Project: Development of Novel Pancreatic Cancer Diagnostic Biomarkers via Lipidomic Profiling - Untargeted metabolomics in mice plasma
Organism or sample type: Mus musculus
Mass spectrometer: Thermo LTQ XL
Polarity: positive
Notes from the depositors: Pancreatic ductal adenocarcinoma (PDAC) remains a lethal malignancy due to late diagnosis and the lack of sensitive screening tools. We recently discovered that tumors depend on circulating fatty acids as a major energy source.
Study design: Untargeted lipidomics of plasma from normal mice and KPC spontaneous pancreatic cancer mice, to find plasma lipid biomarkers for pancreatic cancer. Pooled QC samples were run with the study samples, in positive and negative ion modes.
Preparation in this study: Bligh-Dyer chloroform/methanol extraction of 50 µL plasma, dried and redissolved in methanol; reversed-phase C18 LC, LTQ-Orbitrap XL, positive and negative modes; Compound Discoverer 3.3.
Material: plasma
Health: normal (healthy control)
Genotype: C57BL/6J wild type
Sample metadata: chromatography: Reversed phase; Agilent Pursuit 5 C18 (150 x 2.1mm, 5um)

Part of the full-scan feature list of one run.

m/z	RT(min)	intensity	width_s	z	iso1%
280.161	0.40	3.2e5	4	-	-
280.160	0.50	3.0e5	4	-	-
205.085	0.54	4.2e5	59	-	-
280.161	0.81	3.0e5	5	-	-
152.946	0.86	3.3e5	10	-	-
171.098	0.86	3.2e5	5	-	-
195.035	1.01	4.5e5	3	-	-
199.168	1.04	2.4e5	3	-	-
216.922	1.13	1.7e6	8	-	-
104.106	1.13	1.1e6	6	-	-
83.046	1.13	2.1e6	12	-	-
203.052	1.17	2.7e7	12	1	6
219.025	1.17	2.8e6	12	-	-
158.963	1.17	2.6e6	11	-	-
226.950	1.17	2.6e6	9	-	-
90.976	1.17	1.7e6	10	-	-
225.034	1.17	1.4e6	8	-	-
140.067	1.19	3.4e6	11	-	-
217.103	1.21	3.8e6	9	-	-
115.036	1.21	1.8e6	9	-	-
261.129	1.21	1.6e7	13	1	12
301.140	1.21	4.0e6	16	-	-
281.171	1.21	1.7e6	18	-	-
118.086	1.22	2.4e6	17	-	-
277.104	1.23	1.3e6	8	-	-
135.002	1.24	4.0e6	9	-	-
157.083	1.25	1.7e6	17	-	-
216.922	1.28	1.1e6	3	-	-
245.135	1.30	1.0e6	3	-	-
132.101	1.31	7.8e6	14	-	-
166.085	1.31	1.7e6	8	-	-
333.187	1.31	1.2e6	3	-	-
289.161	1.31	1.1e6	3	-	-
347.202	1.33	8.6e5	2	-	-
273.065	1.33	9.3e5	2	-	-
303.176	1.33	7.4e5	2	-	-
251.083	1.36	7.1e5	2	-	-
455.299	1.40	1.4e6	7	-	-
275.081	1.45	2.4e6	6	-	-
253.099	1.45	4.0e6	7	-	-
229.140	1.47	1.5e6	5	-	-
207.158	1.48	2.0e6	6	-	-
359.202	1.50	1.5e6	10	-	-
391.228	1.50	1.1e6	3	-	-
323.081	1.56	1.1e6	4	-	-
267.115	1.57	8.7e6	9	1	14
289.097	1.57	3.9e6	9	-	-
301.099	1.57	2.9e6	8	-	-
168.047	1.60	1.1e7	9	1	9
421.315	1.60	1.1e6	6	-	-
405.243	1.62	2.3e6	6	-	-
373.218	1.62	1.8e6	5	-	-
376.258	1.69	7.6e7	13	1	22
751.510	1.69	2.2e6	10	1	43
121.122	1.70	1.7e7	157	-	-
103.111	1.70	9.6e6	167	-	-
61.064	1.70	6.8e6	170	-	-
393.284	1.76	2.2e7	16	1	21
398.240	1.76	9.8e6	26	1	20
79.075	1.76	2.1e6	113	-	-
421.315	1.77	9.6e5	17	-	-
419.259	1.83	2.5e6	8	-	-
373.218	1.83	1.3e6	7	-	-
449.347	1.83	9.7e5	13	-	-
122.125	1.84	1.3e6	111	-	-
357.223	1.92	6.3e5	2	-	-
387.233	2.01	1.3e6	10	-	-
616.175	2.01	7.3e5	7	-	-
401.249	2.02	7.3e5	5	-	-
433.275	2.04	2.4e6	9	-	-
392.253	2.15	2.1e6	10	-	-
414.234	2.15	1.0e6	10	-	-
135.101	2.20	1.2e6	110	-	-
205.074	2.20	1.0e6	64	-	-
260.236	2.21	1.8e6	6	-	-
239.160	2.21	7.6e5	8	-	-
145.016	2.22	1.2e6	77	-	-
199.168	2.22	5.6e5	21	-	-
433.275	2.28	5.6e5	6	-	-
447.291	2.29	1.9e6	8	-	-
401.249	2.29	1.0e6	8	-	-
104.114	2.40	6.6e5	58	-	-
398.239	2.40	6.3e5	4	-	-
157.083	2.41	7.3e5	51	-	-
415.264	2.60	6.1e5	5	-	-
461.306	2.61	1.3e6	7	-	-
274.273	2.64	8.3e5	11	-	-
288.288	2.81	6.5e6	13	1	19
259.189	2.87	1.0e7	10	-	-
281.171	2.87	6.4e6	10	1	13
185.116	2.87	7.9e5	7	-	-
279.158	2.93	8.2e6	11	1	17
205.084	2.93	2.2e6	10	-	-
301.140	2.94	8.5e6	11	1	17
149.023	2.95	5.0e6	12	-	-
393.309	3.06	3.7e7	8	1	25
415.291	3.06	4.5e6	8	1	23
290.283	3.14	5.4e6	10	1	22
352.306	3.14	4.3e6	5	-	-
349.234	3.16	1.9e6	6	-	-
